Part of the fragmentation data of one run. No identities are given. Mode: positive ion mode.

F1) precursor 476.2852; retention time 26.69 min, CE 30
# mass/charge	INTENSITY
154.9758	100.0
53.1285	86.4
56.1574	80.1

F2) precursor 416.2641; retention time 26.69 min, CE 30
# mass/charge	INTENSITY
59.0603	100.0
74.0963	67.9
142.9940	61.9
82.0191	61.1
198.0207	59.6
288.8156	55.7

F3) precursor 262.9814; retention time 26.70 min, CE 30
# mass/charge	INTENSITY
104.9920	100.0
164.9211	26.4
162.9059	19.8
132.1387	18.9

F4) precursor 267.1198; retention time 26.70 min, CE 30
# mass/charge	INTENSITY
267.1192	100.0
157.9994	39.9
151.4613	33.7
99.1054	33.4
156.5194	31.2

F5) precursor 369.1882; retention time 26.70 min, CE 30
# mass/charge	INTENSITY
123.0418	100.0
363.4490	94.6
52.1030	93.5
120.9160	78.6
57.4091	76.3

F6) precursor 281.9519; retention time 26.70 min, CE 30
# mass/charge	INTENSITY
104.9923	100.0
278.5834	25.0
158.7469	24.8
59.4285	24.2
125.6125	23.2
76.9830	22.2
105.7482	22.2
93.6024	21.2
164.8254	21.0
63.1811	19.5
80.4235	19.2

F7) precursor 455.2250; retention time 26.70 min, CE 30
# mass/charge	INTENSITY
389.9226	100.0
304.0629	96.3
378.0861	89.0
219.7428	88.4
100.0476	84.6
50.0096	82.4
59.0601	82.2

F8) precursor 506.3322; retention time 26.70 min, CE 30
# mass/charge	INTENSITY
178.9140	100.0
88.0899	95.2
389.8715	86.5
59.0600	81.4

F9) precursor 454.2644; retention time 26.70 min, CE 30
# mass/charge	INTENSITY
74.0235	100.0
155.0645	99.7
402.4696	95.9
59.9126	90.5
119.0744	83.4

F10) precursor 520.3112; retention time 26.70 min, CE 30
# mass/charge	INTENSITY
88.1122	100.0
279.1699	98.7
220.1756	91.5
81.0506	77.8
101.0592	71.9

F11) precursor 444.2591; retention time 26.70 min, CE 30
# mass/charge	INTENSITY
88.1116	100.0
242.8016	85.4
191.0516	77.9
99.9309	70.3

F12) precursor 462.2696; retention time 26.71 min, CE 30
# mass/charge	INTENSITY
88.1118	100.0
157.4534	65.8
102.1272	63.3
131.8980	62.8
218.5809	56.8
172.2291	53.8

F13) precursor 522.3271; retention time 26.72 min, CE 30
# mass/charge	INTENSITY
97.0646	100.0
88.1118	96.5
123.0803	78.1
59.0604	68.2
99.0437	59.7
85.8755	56.2

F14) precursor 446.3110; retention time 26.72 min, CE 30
# mass/charge	INTENSITY
88.1118	100.0
59.0604	70.9
100.7071	64.1

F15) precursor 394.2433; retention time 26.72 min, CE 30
# mass/charge	INTENSITY
136.0625	100.0
276.6956	91.6
88.1122	90.3
104.1042	89.8

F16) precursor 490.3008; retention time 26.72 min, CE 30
# mass/charge	INTENSITY
123.0798	100.0
88.1116	91.0
137.0963	87.3
234.9694	69.1

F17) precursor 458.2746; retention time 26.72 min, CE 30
# mass/charge	INTENSITY
92.8498	100.0
159.5424	96.7
365.3297	95.2
67.1315	94.9
111.4698	91.7
95.2414	90.4
243.3278	88.3
134.3035	85.7
77.6950	81.3

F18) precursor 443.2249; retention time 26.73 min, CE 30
# mass/charge	INTENSITY
59.0601	100.0
73.0435	82.8
163.8750	80.1
377.6812	79.6
246.9252	75.2
313.6797	71.0

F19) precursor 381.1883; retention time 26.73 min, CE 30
# mass/charge	INTENSITY
381.1894	100.0
71.9952	94.7
59.0602	93.8
50.0496	91.4
166.9611	87.4
72.9164	86.7
249.7886	86.5
216.7546	85.0
230.1156	83.5
159.8438	78.8
234.1708	78.7
311.0831	78.3
334.1951	77.8
165.9419	77.1
200.8033	75.6
67.9996	75.5
128.8433	75.4
68.9159	74.9
153.0859	74.3
207.1359	73.9
58.9483	72.7
154.1786	71.7
170.8667	69.4
162.8242	69.2
154.0635	68.0
200.8264	68.0
123.0422	67.1
51.0555	66.0

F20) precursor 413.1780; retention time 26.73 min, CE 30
# mass/charge	INTENSITY
120.5447	100.0
56.3180	96.1
89.4823	95.7
71.5082	92.0

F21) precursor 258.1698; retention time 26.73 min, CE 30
# mass/charge	INTENSITY
86.3957	100.0
113.3623	96.3
86.2838	90.0
117.9734	90.0
63.8244	88.5
103.1446	76.7

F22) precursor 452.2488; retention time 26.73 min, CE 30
# mass/charge	INTENSITY
70.3330	100.0
89.5275	76.9
320.2652	75.2
88.2285	71.1
74.4326	70.5

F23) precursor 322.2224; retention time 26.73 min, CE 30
# mass/charge	INTENSITY
313.7201	100.0

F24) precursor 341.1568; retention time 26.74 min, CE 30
# mass/charge	INTENSITY
341.1535	100.0
209.0784	84.7
278.3080	64.7
84.0291	55.8
89.9651	54.6

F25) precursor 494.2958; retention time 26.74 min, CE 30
# mass/charge	INTENSITY
269.2905	100.0
134.9181	86.8
193.7818	81.0
87.0187	77.7

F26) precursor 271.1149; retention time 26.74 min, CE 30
# mass/charge	INTENSITY
113.0606	100.0
149.5106	95.9
209.5632	89.2
52.2502	87.6
82.2122	86.9
85.5297	82.9
67.4537	82.7
216.8724	77.0

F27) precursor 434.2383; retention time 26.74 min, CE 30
# mass/charge	INTENSITY
88.1122	100.0
99.0442	58.2
263.7307	55.7
174.7966	51.9
237.7570	50.2
352.9155	49.8

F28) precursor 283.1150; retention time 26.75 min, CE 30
# mass/charge	INTENSITY
104.9924	100.0
283.1157	49.2
205.5787	37.0

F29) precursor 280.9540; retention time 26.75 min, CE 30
# mass/charge	INTENSITY
104.9920	100.0
79.5931	16.3
82.8229	15.3
136.5733	15.2
65.7375	15.1
85.7997	14.9
156.5334	14.2
101.4971	14.1
101.5060	13.3
79.7123	12.7

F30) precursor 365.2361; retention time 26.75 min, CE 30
# mass/charge	INTENSITY
103.1072	100.0
107.0875	83.8
207.1779	82.8
59.0600	75.2
178.8559	66.4
58.9767	66.3

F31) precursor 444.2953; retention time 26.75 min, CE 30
# mass/charge	INTENSITY
88.1119	100.0
310.0851	76.1
127.9284	72.6
111.5610	71.5
61.5701	68.9
55.6980	66.6

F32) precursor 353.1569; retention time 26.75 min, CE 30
# mass/charge	INTENSITY
69.1174	100.0
161.2052	92.2

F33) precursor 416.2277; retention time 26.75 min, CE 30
# mass/charge	INTENSITY
88.1120	100.0
59.0603	60.2
388.7474	46.0
154.1282	38.8

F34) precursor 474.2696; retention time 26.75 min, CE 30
# mass/charge	INTENSITY
88.1118	100.0
84.1184	74.7
105.0807	74.2
244.9210	73.0

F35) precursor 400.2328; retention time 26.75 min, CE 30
# mass/charge	INTENSITY
102.1284	100.0
153.4638	91.5
56.6251	81.3
55.8611	75.0

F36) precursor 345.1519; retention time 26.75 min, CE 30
# mass/charge	INTENSITY
104.9919	100.0
262.9848	83.3
164.9202	80.8
59.0605	77.8
88.1117	77.2

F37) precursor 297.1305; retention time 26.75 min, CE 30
# mass/charge	INTENSITY
91.7037	100.0
71.5360	98.1
132.5059	91.4

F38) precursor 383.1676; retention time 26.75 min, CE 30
# mass/charge	INTENSITY
106.7430	100.0
70.2819	97.6
99.4878	92.3
54.8744	91.6
130.1533	89.6

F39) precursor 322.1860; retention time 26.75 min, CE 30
# mass/charge	INTENSITY
243.1734	100.0
282.1390	97.9
51.4610	97.3
78.5795	94.4
110.2027	88.8
306.9598	87.3
90.1570	85.9
77.3484	84.2

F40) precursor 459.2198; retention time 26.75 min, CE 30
# mass/charge	INTENSITY
59.0603	100.0
123.0424	70.1
80.0070	63.3
100.9021	63.3
87.0703	62.7

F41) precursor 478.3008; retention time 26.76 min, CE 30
# mass/charge	INTENSITY
59.0604	100.0
88.1121	78.0
98.9913	71.2
157.2391	63.3
66.5192	60.7
68.2758	56.1
57.2819	55.8

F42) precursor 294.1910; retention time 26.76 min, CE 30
# mass/charge	INTENSITY
130.1397	100.0
97.1125	97.4
184.0910	96.0
116.0437	95.9
82.9771	87.1

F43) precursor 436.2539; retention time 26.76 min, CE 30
# mass/charge	INTENSITY
88.1118	100.0
277.7499	87.2
59.0606	85.2
100.9104	80.7

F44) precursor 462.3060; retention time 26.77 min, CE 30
# mass/charge	INTENSITY
88.1121	100.0
99.0439	65.6
102.1267	57.7
202.0991	48.1
101.0597	48.1
83.1078	43.3

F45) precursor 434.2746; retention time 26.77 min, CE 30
# mass/charge	INTENSITY
88.1121	100.0
59.0604	99.0
74.0963	62.9
88.1056	47.4

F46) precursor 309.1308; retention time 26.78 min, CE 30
# mass/charge	INTENSITY
309.1289	100.0
179.1811	55.4
118.0597	55.3
84.0692	50.9

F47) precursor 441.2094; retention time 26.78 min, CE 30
# mass/charge	INTENSITY
62.9081	100.0
106.9581	94.8
374.7432	94.6
67.1139	79.2

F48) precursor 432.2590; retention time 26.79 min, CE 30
# mass/charge	INTENSITY
88.1123	100.0
80.7840	47.0
165.1583	43.1
170.2977	42.3
129.2702	42.0
76.5945	41.7
126.2801	39.3

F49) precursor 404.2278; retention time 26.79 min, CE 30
# mass/charge	INTENSITY
88.1122	100.0
97.0648	40.8
59.0604	29.1
74.0960	27.0
73.8929	25.2

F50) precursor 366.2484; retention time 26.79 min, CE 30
# mass/charge	INTENSITY
59.5020	100.0
204.6765	84.2

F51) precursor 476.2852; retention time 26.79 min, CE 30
# mass/charge	INTENSITY
59.0602	100.0
99.0436	92.0
86.3708	84.0
66.4233	83.3
115.2789	81.9
233.4757	80.1
91.5911	80.0
52.6528	77.4
159.3616	72.5
120.9206	70.9

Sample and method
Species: Caenorhabditis elegans
Acquired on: Thermo Orbitrap ID-X Tribrid
Material: whole worms (day 1 adults)
Method: positive mode lipidomics, C18
Medium: NGM plates with OP50, 51 mM NaCl
Time: day 1 adult
Genotype: osm-8(dr170) ptr-23(dr180) double mutant
Run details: sample source: C.Elegans tissue
Project: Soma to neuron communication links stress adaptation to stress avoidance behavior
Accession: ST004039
